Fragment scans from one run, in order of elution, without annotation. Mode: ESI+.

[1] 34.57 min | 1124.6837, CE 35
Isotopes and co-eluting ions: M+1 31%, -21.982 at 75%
<peaks>
863.476 <3>
864.469 <2>
898.553 <2>
948.617 <2>
994.556 <8>
995.612 <7>
1037.712 <4>
1038.620 <4>
1065.678 <100>
1066.629 <95>
1095.655 <4>
1096.763 <3>
1105.686 <22>
1106.645 <24>
</peaks>

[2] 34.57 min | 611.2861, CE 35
<peaks>
195.066 <16>
196.080 <8>
365.266 <8>
366.278 <11>
369.207 <9>
397.212 <46>
398.237 <97>
399.319 <34>
437.206 <13>
448.209 <42>
449.200 <100>
450.183 <35>
578.292 <28>
579.379 <15>
</peaks>

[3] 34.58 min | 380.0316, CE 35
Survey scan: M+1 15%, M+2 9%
<peaks>
311.947 <100>
</peaks>

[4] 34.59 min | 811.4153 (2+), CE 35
<peaks>
665.907 <15>
666.566 <12>
679.837 <50>
680.578 <45>
722.644 <29>
736.310 <90>
736.999 <100>
788.071 <32>
788.966 <11>
793.232 <12>
1065.602 <13>
1164.526 <25>
1165.596 <17>
1221.642 <9>
</peaks>

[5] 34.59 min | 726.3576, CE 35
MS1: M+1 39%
<peaks>
333.347 <8>
461.278 <10>
487.065 <9>
548.970 <9>
563.562 <10>
596.508 <9>
608.339 <21>
609.523 <12>
613.481 <100>
614.771 <13>
627.343 <30>
685.397 <11>
707.080 <12>
708.354 <29>
</peaks>

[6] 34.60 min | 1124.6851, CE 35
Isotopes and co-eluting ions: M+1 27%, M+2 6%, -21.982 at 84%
<peaks>
863.586 <2>
864.538 <2>
898.579 <2>
994.538 <8>
995.627 <5>
1037.631 <3>
1038.616 <4>
1065.649 <100>
1066.626 <88>
1067.626 <2>
1095.586 <4>
1096.670 <3>
1105.637 <22>
1106.674 <22>
</peaks>

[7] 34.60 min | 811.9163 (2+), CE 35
<peaks>
666.404 <12>
680.038 <17>
680.695 <47>
722.805 <10>
736.474 <22>
737.084 <100>
737.984 <9>
788.524 <19>
802.182 <8>
1066.483 <7>
1164.647 <9>
1165.580 <17>
1166.597 <7>
1222.618 <9>
</peaks>

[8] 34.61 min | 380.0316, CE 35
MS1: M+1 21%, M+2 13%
<peaks>
311.934 <100>
</peaks>

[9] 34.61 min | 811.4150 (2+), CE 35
<peaks>
666.172 <13>
680.127 <43>
680.957 <12>
722.720 <15>
736.616 <100>
737.481 <19>
788.164 <19>
788.998 <6>
793.951 <5>
801.798 <5>
1065.490 <6>
1164.551 <14>
1165.513 <12>
1222.601 <5>
</peaks>

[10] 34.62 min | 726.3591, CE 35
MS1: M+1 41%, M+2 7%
<peaks>
273.188 <15>
416.974 <12>
529.355 <9>
547.254 <10>
596.317 <28>
608.419 <12>
609.170 <44>
612.828 <36>
613.443 <100>
614.492 <34>
627.357 <68>
628.404 <9>
707.324 <22>
708.024 <16>
</peaks>

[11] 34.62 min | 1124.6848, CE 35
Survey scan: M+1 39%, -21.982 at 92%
<peaks>
864.528 <1>
899.656 <1>
949.556 <1>
994.645 <4>
995.565 <5>
1038.647 <3>
1062.627 <2>
1065.661 <47>
1066.649 <100>
1067.250 <1>
1095.699 <2>
1096.738 <3>
1105.656 <10>
1106.642 <24>
</peaks>

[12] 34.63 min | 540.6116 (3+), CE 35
<peaks>
234.157 <15>
239.261 <13>
300.347 <24>
326.236 <15>
357.131 <22>
412.320 <16>
421.290 <22>
441.453 <23>
448.176 <30>
453.707 <25>
473.054 <20>
496.962 <43>
513.455 <29>
522.192 <100>
</peaks>

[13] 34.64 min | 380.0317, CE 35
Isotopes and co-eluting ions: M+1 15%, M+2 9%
<peaks>
311.936 <100>
</peaks>

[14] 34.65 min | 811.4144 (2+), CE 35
<peaks>
666.161 <19>
680.087 <73>
681.026 <17>
722.679 <21>
736.346 <69>
736.988 <100>
788.137 <24>
789.050 <10>
793.693 <13>
801.770 <8>
1065.496 <9>
1164.566 <22>
1165.539 <17>
1221.642 <9>
</peaks>

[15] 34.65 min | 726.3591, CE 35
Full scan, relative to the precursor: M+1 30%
<peaks>
404.281 <13>
472.365 <13>
574.875 <11>
595.174 <13>
596.239 <17>
609.307 <13>
613.363 <100>
614.425 <25>
627.398 <47>
651.759 <10>
680.304 <11>
681.320 <12>
694.631 <12>
707.497 <29>
</peaks>

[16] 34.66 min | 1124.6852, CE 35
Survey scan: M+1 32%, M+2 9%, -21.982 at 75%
<peaks>
863.548 <2>
864.521 <2>
898.495 <2>
899.604 <2>
994.585 <8>
995.673 <6>
1037.707 <4>
1038.675 <4>
1065.681 <100>
1066.651 <97>
1095.660 <3>
1096.718 <3>
1105.669 <24>
1106.677 <23>
</peaks>

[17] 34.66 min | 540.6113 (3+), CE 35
<peaks>
159.208 <10>
197.173 <9>
283.389 <9>
326.198 <15>
365.302 <11>
392.208 <10>
442.414 <15>
455.875 <17>
483.119 <14>
491.499 <22>
493.991 <10>
495.556 <10>
497.311 <26>
522.629 <100>
</peaks>

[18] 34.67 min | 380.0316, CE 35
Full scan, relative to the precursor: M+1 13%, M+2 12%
<peaks>
311.909 <100>
</peaks>

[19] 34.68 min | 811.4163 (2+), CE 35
<peaks>
666.121 <20>
679.841 <29>
680.474 <61>
722.688 <11>
736.278 <53>
736.880 <100>
737.556 <27>
788.211 <32>
788.863 <8>
793.183 <14>
1065.600 <12>
1164.585 <23>
1165.571 <20>
1222.564 <9>
</peaks>

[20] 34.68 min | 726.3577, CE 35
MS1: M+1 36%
<peaks>
423.163 <10>
558.372 <15>
595.952 <15>
596.579 <12>
608.337 <23>
609.311 <18>
613.348 <100>
627.448 <53>
628.417 <26>
671.444 <9>
703.439 <10>
707.100 <19>
707.725 <19>
708.649 <11>
</peaks>

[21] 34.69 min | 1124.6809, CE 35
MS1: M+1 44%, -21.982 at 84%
<peaks>
863.428 <2>
864.510 <2>
994.637 <8>
995.673 <6>
1037.676 <3>
1038.637 <4>
1061.677 <2>
1062.732 <2>
1065.642 <91>
1066.652 <100>
1095.593 <3>
1096.732 <4>
1105.652 <20>
1106.670 <24>
</peaks>

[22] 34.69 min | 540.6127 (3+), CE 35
<peaks>
207.159 <49>
287.488 <37>
367.141 <92>
397.317 <64>
424.977 <58>
449.584 <72>
478.805 <59>
489.992 <41>
491.886 <38>
512.122 <42>
625.307 <54>
666.878 <88>
736.296 <100>
736.898 <37>
</peaks>

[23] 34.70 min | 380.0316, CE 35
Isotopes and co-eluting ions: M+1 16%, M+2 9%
<peaks>
311.975 <100>
</peaks>

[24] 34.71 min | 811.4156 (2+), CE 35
<peaks>
666.154 <22>
680.145 <57>
680.974 <12>
722.667 <17>
727.929 <8>
736.328 <60>
737.074 <100>
788.126 <28>
793.244 <11>
801.722 <7>
1164.566 <18>
1165.588 <12>
1221.586 <9>
1222.519 <7>
</peaks>

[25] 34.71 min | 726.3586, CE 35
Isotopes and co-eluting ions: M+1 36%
<peaks>
331.884 <12>
349.383 <14>
427.221 <11>
553.702 <12>
596.328 <21>
609.036 <46>
613.371 <100>
614.773 <28>
627.384 <62>
628.420 <31>
666.983 <12>
685.376 <16>
707.370 <32>
708.415 <21>
</peaks>

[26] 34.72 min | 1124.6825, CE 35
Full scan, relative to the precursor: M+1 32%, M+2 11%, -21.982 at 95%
<peaks>
863.475 <2>
864.613 <2>
898.535 <2>
994.614 <6>
995.623 <7>
1037.669 <3>
1038.667 <4>
1061.718 <1>
1065.680 <77>
1066.665 <100>
1095.694 <3>
1096.660 <4>
1105.691 <19>
1106.683 <24>
</peaks>

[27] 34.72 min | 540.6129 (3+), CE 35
<peaks>
171.138 <28>
234.280 <27>
250.339 <25>
321.385 <27>
427.415 <27>
467.039 <83>
494.392 <60>
496.228 <39>
512.582 <30>
513.461 <33>
521.222 <100>
522.383 <97>
523.262 <26>
743.581 <38>
</peaks>

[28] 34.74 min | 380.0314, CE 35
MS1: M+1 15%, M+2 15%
<peaks>
311.898 <100>
</peaks>

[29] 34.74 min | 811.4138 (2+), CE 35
<peaks>
666.133 <18>
680.111 <79>
681.038 <11>
722.623 <23>
727.856 <9>
736.357 <80>
736.986 <100>
788.136 <29>
793.233 <14>
794.004 <9>
1065.477 <12>
1164.471 <28>
1165.529 <22>
1221.538 <10>
</peaks>

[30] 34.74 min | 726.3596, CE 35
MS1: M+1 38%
<peaks>
333.050 <17>
413.277 <14>
443.300 <17>
546.013 <14>
551.269 <14>
596.478 <42>
608.261 <16>
609.305 <61>
613.481 <100>
614.455 <22>
627.447 <79>
628.425 <21>
685.423 <21>
707.331 <18>
</peaks>

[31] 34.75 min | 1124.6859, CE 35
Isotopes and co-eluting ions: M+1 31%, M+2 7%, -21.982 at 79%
<peaks>
863.416 <3>
864.579 <2>
898.663 <1>
899.673 <2>
994.618 <6>
995.692 <7>
1037.682 <3>
1038.653 <4>
1065.667 <82>
1066.654 <100>
1095.632 <3>
1096.641 <4>
1105.688 <20>
1106.669 <26>
</peaks>

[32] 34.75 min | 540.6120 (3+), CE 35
<peaks>
343.476 <34>
345.821 <24>
382.565 <37>
460.099 <23>
483.646 <21>
485.940 <22>
488.911 <100>
496.887 <29>
504.516 <30>
522.137 <85>
523.322 <28>
556.112 <53>
642.462 <27>
678.804 <52>
</peaks>

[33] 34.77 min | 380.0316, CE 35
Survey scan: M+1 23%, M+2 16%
<peaks>
311.941 <100>
</peaks>

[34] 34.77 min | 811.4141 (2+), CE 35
<peaks>
666.199 <13>
680.144 <58>
681.039 <9>
722.444 <8>
723.187 <9>
736.663 <100>
737.505 <25>
788.280 <24>
793.230 <9>
1065.442 <7>
1066.579 <6>
1164.572 <16>
1165.545 <15>
1221.635 <5>
</peaks>

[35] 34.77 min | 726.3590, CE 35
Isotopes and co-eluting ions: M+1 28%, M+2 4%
<peaks>
227.141 <9>
333.204 <17>
444.406 <8>
595.736 <6>
609.050 <35>
613.549 <100>
614.615 <21>
627.412 <58>
628.381 <15>
657.412 <9>
675.763 <7>
702.821 <6>
707.524 <17>
708.414 <18>
</peaks>

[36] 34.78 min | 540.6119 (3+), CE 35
<peaks>
169.023 <10>
195.365 <7>
268.063 <6>
326.212 <6>
327.033 <19>
360.255 <8>
471.935 <11>
479.963 <15>
519.487 <9>
522.740 <26>
680.051 <40>
735.485 <30>
736.553 <100>
1164.548 <13>
</peaks>

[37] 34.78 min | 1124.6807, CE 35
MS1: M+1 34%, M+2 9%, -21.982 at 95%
<peaks>
863.410 <3>
864.397 <3>
898.631 <2>
949.546 <2>
994.610 <6>
995.701 <7>
1037.497 <3>
1038.625 <4>
1065.678 <100>
1066.633 <92>
1095.649 <5>
1096.668 <3>
1105.640 <22>
1106.597 <21>
</peaks>

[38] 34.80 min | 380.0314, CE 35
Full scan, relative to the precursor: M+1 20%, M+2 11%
<peaks>
311.964 <100>
</peaks>

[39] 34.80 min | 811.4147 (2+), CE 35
<peaks>
666.147 <11>
680.106 <45>
680.992 <9>
722.673 <13>
728.151 <6>
736.623 <100>
737.442 <20>
788.181 <18>
793.251 <6>
1065.587 <8>
1066.533 <6>
1164.564 <11>
1165.634 <14>
1221.631 <7>
</peaks>

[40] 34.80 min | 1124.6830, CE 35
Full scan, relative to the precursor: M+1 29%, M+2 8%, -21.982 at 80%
<peaks>
863.494 <2>
864.525 <2>
899.534 <2>
994.612 <6>
995.605 <8>
1037.697 <2>
1038.777 <4>
1062.808 <1>
1065.668 <68>
1066.662 <100>
1095.486 <2>
1096.780 <4>
1105.700 <14>
1106.663 <27>
</peaks>

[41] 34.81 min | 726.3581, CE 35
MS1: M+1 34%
<peaks>
334.253 <7>
596.167 <23>
608.062 <30>
609.160 <63>
613.454 <100>
614.450 <13>
627.531 <47>
628.518 <21>
642.303 <10>
651.466 <7>
685.385 <7>
697.226 <7>
707.671 <23>
708.356 <32>
</peaks>

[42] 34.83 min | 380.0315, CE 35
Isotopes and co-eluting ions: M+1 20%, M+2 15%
<peaks>
311.904 <100>
</peaks>

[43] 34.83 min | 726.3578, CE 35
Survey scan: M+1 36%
<peaks>
276.313 <11>
417.069 <13>
487.341 <9>
552.319 <11>
595.668 <8>
608.453 <11>
609.342 <26>
613.443 <100>
614.590 <30>
627.432 <49>
628.367 <20>
631.331 <8>
707.218 <12>
708.308 <39>
</peaks>

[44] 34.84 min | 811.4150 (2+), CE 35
<peaks>
665.839 <8>
666.609 <6>
680.079 <52>
723.082 <6>
736.591 <100>
737.467 <20>
788.126 <18>
793.570 <9>
801.719 <6>
1065.421 <7>
1164.529 <13>
1165.581 <12>
1221.631 <6>
1222.654 <6>
</peaks>

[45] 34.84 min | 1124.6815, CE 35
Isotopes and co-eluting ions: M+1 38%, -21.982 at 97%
<peaks>
863.542 <2>
864.424 <2>
898.630 <2>
994.618 <6>
995.615 <6>
1037.646 <3>
1038.712 <4>
1061.729 <2>
1065.628 <87>
1066.632 <100>
1095.678 <3>
1096.670 <4>
1105.659 <19>
1106.626 <26>
</peaks>

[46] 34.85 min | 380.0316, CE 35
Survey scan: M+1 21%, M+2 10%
<peaks>
311.912 <100>
</peaks>

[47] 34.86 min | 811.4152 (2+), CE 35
<peaks>
666.131 <19>
679.764 <31>
680.472 <58>
722.657 <19>
736.334 <85>
737.011 <100>
787.756 <10>
788.534 <22>
793.252 <10>
794.062 <10>
1065.475 <10>
1164.474 <27>
1165.531 <20>
1221.602 <11>
</peaks>

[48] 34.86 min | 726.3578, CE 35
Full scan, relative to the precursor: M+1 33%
<peaks>
315.355 <8>
512.911 <7>
538.287 <7>
555.023 <6>
584.683 <9>
608.721 <13>
609.489 <15>
613.381 <100>
627.429 <25>
628.305 <14>
685.018 <16>
690.051 <11>
707.324 <9>
708.423 <10>
</peaks>

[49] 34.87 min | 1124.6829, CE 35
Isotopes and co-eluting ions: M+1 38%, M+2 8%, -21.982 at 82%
<peaks>
863.442 <3>
864.533 <2>
898.607 <2>
994.553 <7>
995.600 <7>
1037.668 <3>
1038.754 <4>
1065.694 <99>
1066.640 <100>
1067.660 <2>
1095.627 <3>
1096.775 <4>
1105.641 <20>
1106.621 <25>
</peaks>

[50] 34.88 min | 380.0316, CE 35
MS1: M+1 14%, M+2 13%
<peaks>
311.981 <100>
</peaks>

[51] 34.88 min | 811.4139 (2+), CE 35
<peaks>
666.099 <11>
679.827 <23>
680.474 <33>
723.054 <8>
736.680 <100>
737.517 <20>
788.149 <17>
793.268 <6>
801.722 <6>
1065.466 <6>
1066.451 <5>
1164.539 <14>
1165.582 <12>
1221.617 <6>
</peaks>

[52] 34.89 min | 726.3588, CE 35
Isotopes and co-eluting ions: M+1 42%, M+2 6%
<peaks>
327.395 <14>
348.074 <9>
595.515 <16>
596.435 <38>
608.652 <25>
609.375 <28>
613.456 <76>
614.299 <29>
627.517 <100>
628.639 <13>
637.745 <15>
698.112 <17>
707.346 <28>
708.305 <15>
</peaks>

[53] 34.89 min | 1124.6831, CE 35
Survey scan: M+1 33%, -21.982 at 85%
<peaks>
863.504 <3>
899.633 <1>
994.606 <7>
995.630 <5>
1037.648 <4>
1038.660 <4>
1061.755 <1>
1062.695 <1>
1065.652 <100>
1066.666 <78>
1095.585 <3>
1096.733 <3>
1105.691 <22>
1106.664 <20>
</peaks>

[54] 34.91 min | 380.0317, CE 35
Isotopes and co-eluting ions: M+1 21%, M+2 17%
<peaks>
311.936 <100>
</peaks>

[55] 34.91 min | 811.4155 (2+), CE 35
<peaks>
666.068 <13>
679.821 <25>
680.549 <29>
722.617 <11>
736.575 <100>
737.460 <18>
788.083 <16>
788.919 <5>
793.248 <9>
801.740 <6>
1065.551 <7>
1164.607 <15>
1165.627 <9>
1221.583 <5>
</peaks>

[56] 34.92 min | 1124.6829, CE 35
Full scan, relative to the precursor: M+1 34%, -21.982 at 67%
<peaks>
863.565 <2>
864.454 <2>
949.674 <2>
994.587 <5>
995.531 <6>
1037.662 <2>
1038.589 <3>
1062.755 <2>
1065.630 <64>
1066.620 <100>
1095.699 <2>
1096.722 <3>
1105.776 <18>
1106.705 <23>
</peaks>

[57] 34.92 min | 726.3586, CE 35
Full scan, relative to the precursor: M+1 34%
<peaks>
333.200 <13>
421.355 <10>
564.298 <12>
596.380 <24>
606.776 <9>
608.442 <18>
609.424 <28>
613.351 <100>
614.315 <12>
626.808 <12>
627.485 <44>
673.224 <12>
707.436 <24>
708.266 <32>
</peaks>

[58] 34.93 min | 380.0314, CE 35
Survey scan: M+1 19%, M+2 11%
<peaks>
311.918 <100>
</peaks>

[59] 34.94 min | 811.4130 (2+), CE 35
<peaks>
665.824 <5>
666.558 <8>
679.806 <12>
680.484 <34>
722.776 <12>
736.884 <100>
788.257 <12>
789.025 <5>
793.263 <5>
794.028 <7>
1066.526 <4>
1164.541 <9>
1165.566 <13>
1222.623 <4>
</peaks>

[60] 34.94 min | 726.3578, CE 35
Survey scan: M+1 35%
<peaks>
333.399 <6>
371.234 <6>
453.289 <5>
595.311 <13>
596.536 <11>
608.420 <16>
609.317 <21>
613.278 <100>
627.288 <31>
628.439 <7>
672.030 <5>
690.251 <10>
698.432 <8>
707.366 <9>
</peaks>

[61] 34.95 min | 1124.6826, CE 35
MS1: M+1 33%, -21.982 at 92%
<peaks>
863.504 <2>
864.543 <2>
899.571 <2>
994.680 <7>
995.617 <7>
1037.646 <2>
1038.650 <4>
1062.737 <2>
1065.670 <81>
1066.604 <100>
1095.594 <2>
1096.727 <4>
1105.708 <19>
1106.657 <25>
</peaks>

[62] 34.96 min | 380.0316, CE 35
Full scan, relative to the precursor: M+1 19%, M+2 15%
<peaks>
311.966 <100>
</peaks>

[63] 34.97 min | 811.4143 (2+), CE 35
<peaks>
665.895 <9>
666.526 <8>
679.810 <23>
680.567 <31>
722.682 <11>
728.026 <6>
736.653 <100>
737.518 <15>
788.103 <17>
793.197 <8>
801.714 <6>
1065.537 <6>
1164.505 <12>
1165.583 <12>
</peaks>

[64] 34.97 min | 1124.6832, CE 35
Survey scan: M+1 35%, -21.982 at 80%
<peaks>
863.593 <2>
864.596 <2>
994.609 <8>
995.666 <6>
1037.647 <4>
1038.700 <3>
1061.777 <2>
1062.847 <2>
1065.666 <100>
1066.659 <85>
1095.657 <3>
1096.709 <4>
1105.697 <23>
1106.656 <22>
</peaks>

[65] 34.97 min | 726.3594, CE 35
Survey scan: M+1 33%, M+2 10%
<peaks>
333.243 <11>
513.245 <10>
563.852 <10>
572.789 <10>
607.648 <18>
608.352 <18>
609.435 <22>
613.477 <100>
614.401 <16>
627.451 <58>
628.359 <28>
676.625 <11>
707.362 <42>
708.250 <16>
</peaks>

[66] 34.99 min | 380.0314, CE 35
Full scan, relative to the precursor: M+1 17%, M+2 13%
<peaks>
311.944 <100>
</peaks>

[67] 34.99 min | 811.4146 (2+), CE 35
<peaks>
666.164 <12>
679.792 <19>
680.505 <32>
722.726 <14>
736.646 <100>
737.447 <22>
788.263 <17>
789.057 <6>
793.158 <5>
1065.537 <7>
1164.486 <14>
1165.581 <12>
1221.584 <6>
1222.632 <7>
</peaks>

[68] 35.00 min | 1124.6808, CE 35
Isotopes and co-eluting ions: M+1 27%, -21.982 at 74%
<peaks>
863.484 <2>
864.471 <2>
899.641 <2>
994.552 <7>
995.594 <8>
1037.700 <3>
1038.650 <4>
1062.779 <2>
1065.629 <85>
1066.618 <100>
1095.764 <3>
1096.728 <3>
1105.626 <18>
1106.609 <25>
</peaks>

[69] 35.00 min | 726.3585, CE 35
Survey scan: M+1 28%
<peaks>
436.314 <12>
541.264 <11>
596.222 <14>
605.264 <19>
612.670 <44>
613.459 <100>
614.281 <13>
627.406 <72>
628.547 <28>
689.558 <12>
690.460 <25>
703.139 <12>
707.242 <12>
708.284 <32>
</peaks>

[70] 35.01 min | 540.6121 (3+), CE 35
<peaks>
327.370 <38>
333.101 <41>
356.078 <42>
364.270 <44>
482.466 <61>
485.644 <58>
496.293 <100>
512.624 <41>
517.642 <71>
521.852 <39>
522.642 <33>
529.362 <67>
637.157 <33>
671.447 <43>
</peaks>

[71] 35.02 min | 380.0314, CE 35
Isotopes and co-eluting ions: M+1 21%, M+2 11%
<peaks>
311.954 <100>
</peaks>

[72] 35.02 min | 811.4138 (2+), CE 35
<peaks>
665.960 <10>
680.135 <55>
681.031 <8>
723.102 <11>
736.645 <100>
737.494 <25>
787.962 <14>
788.713 <9>
793.285 <7>
801.893 <8>
1065.506 <7>
1164.575 <17>
1165.583 <12>
1221.641 <6>
</peaks>

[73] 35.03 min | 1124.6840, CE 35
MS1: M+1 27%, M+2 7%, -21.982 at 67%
<peaks>
863.464 <2>
864.547 <2>
898.610 <2>
994.644 <7>
995.723 <6>
1037.740 <3>
1038.651 <3>
1061.627 <1>
1065.708 <100>
1066.621 <80>
1095.708 <4>
1096.768 <3>
1105.692 <24>
1106.687 <21>
</peaks>

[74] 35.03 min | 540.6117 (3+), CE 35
<peaks>
238.957 <20>
284.140 <41>
295.161 <25>
402.437 <22>
410.031 <65>
444.095 <15>
456.476 <25>
485.333 <15>
486.215 <35>
513.125 <16>
522.304 <56>
523.449 <17>
532.076 <100>
860.456 <20>
</peaks>

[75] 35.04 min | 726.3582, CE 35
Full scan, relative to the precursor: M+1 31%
<peaks>
315.353 <13>
333.254 <13>
361.690 <12>
564.266 <9>
596.387 <19>
608.569 <33>
609.507 <25>
613.405 <100>
627.464 <68>
628.380 <24>
667.183 <10>
685.518 <19>
707.416 <71>
708.283 <25>
</peaks>

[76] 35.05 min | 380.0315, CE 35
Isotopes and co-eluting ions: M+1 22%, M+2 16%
<peaks>
311.971 <100>
</peaks>

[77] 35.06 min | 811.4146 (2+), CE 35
<peaks>
666.101 <11>
680.075 <46>
680.910 <7>
722.664 <12>
736.621 <100>
737.473 <17>
787.872 <8>
788.550 <16>
793.209 <6>
802.052 <5>
1066.466 <6>
1164.591 <14>
1165.625 <11>
1221.548 <6>
</peaks>

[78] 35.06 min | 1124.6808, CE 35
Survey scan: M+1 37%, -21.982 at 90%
<peaks>
864.467 <2>
899.566 <1>
949.813 <1>
994.585 <4>
995.570 <8>
1038.641 <4>
1062.593 <1>
1065.670 <46>
1066.648 <100>
1067.618 <2>
1095.626 <2>
1096.709 <4>
1105.733 <11>
1106.671 <24>
</peaks>

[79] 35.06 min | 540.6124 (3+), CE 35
<peaks>
216.079 <16>
217.299 <36>
227.564 <35>
386.236 <23>
387.215 <39>
451.077 <16>
478.698 <19>
485.830 <26>
496.067 <36>
497.022 <26>
518.836 <39>
522.791 <77>
604.506 <19>
737.146 <100>
</peaks>

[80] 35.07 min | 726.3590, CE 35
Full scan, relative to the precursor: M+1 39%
<peaks>
514.656 <7>
584.427 <15>
595.881 <13>
609.410 <20>
613.442 <100>
614.569 <10>
627.324 <25>
628.472 <21>
636.197 <7>
663.402 <8>
685.352 <18>
688.530 <9>
689.474 <8>
708.374 <14>
</peaks>

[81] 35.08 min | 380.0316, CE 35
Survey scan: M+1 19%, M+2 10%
<peaks>
311.963 <100>
</peaks>

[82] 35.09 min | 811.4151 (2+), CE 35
<peaks>
666.177 <14>
680.113 <51>
680.972 <9>
722.726 <15>
736.618 <100>
737.496 <21>
787.893 <7>
788.501 <15>
793.231 <8>
1065.541 <6>
1066.521 <5>
1164.557 <17>
1165.574 <13>
1221.596 <5>
</peaks>

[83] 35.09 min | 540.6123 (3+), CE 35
<peaks>
213.196 <18>
245.380 <21>
250.582 <16>
262.171 <37>
327.242 <39>
391.367 <18>
436.345 <24>
445.054 <17>
449.674 <20>
494.079 <24>
512.718 <100>
522.390 <79>
523.054 <26>
736.507 <22>
</peaks>

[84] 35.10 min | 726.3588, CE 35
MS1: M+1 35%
<peaks>
465.411 <9>
586.624 <6>
604.444 <7>
608.038 <6>
609.382 <33>
613.365 <100>
614.620 <15>
618.263 <7>
627.351 <36>
628.317 <13>
664.198 <8>
689.391 <6>
703.186 <8>
708.057 <22>
</peaks>

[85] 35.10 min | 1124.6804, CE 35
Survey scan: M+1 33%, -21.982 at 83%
<peaks>
863.627 <1>
864.622 <2>
899.595 <1>
994.544 <5>
995.669 <7>
1037.540 <2>
1038.625 <3>
1065.628 <52>
1066.632 <100>
1067.562 <2>
1095.659 <1>
1096.692 <3>
1105.635 <13>
1106.611 <26>
</peaks>

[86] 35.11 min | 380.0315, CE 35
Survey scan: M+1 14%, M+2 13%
<peaks>
311.944 <100>
</peaks>

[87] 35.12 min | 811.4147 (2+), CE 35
<peaks>
666.067 <15>
679.847 <22>
680.518 <29>
722.661 <13>
728.083 <5>
736.625 <100>
737.461 <20>
788.158 <16>
793.499 <7>
801.712 <5>
1065.519 <7>
1164.572 <15>
1165.598 <11>
1221.505 <6>
</peaks>

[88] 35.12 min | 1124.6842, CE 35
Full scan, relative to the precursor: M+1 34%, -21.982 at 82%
<peaks>
863.602 <2>
864.581 <2>
898.541 <2>
994.535 <7>
995.693 <7>
1037.741 <2>
1038.724 <4>
1061.686 <2>
1065.703 <80>
1066.656 <100>
1095.685 <4>
1096.736 <3>
1105.785 <23>
1106.676 <23>
</peaks>

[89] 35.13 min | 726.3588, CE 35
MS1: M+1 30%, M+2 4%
<peaks>
239.948 <7>
315.217 <6>
339.652 <7>
341.217 <9>
445.209 <5>
534.122 <5>
595.383 <6>
609.041 <18>
613.310 <100>
627.434 <31>
628.433 <6>
667.219 <8>
707.372 <17>
708.211 <5>
</peaks>

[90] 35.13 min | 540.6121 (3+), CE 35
<peaks>
227.371 <40>
283.387 <62>
320.110 <35>
327.288 <60>
404.575 <55>
410.606 <61>
426.501 <38>
493.638 <100>
512.001 <60>
513.091 <46>
522.551 <44>
524.422 <39>
525.059 <52>
808.343 <47>
</peaks>

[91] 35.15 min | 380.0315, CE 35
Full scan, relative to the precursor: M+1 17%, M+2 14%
<peaks>
311.923 <100>
</peaks>

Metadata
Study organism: Brassica oleracea var. capitata
Acquired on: LTQ-FT (Thermo Fisher Scientific)
Sample: cultivar: Kanroku; tissue: leaf; organism: Brassica oleracea var. capitata
Project: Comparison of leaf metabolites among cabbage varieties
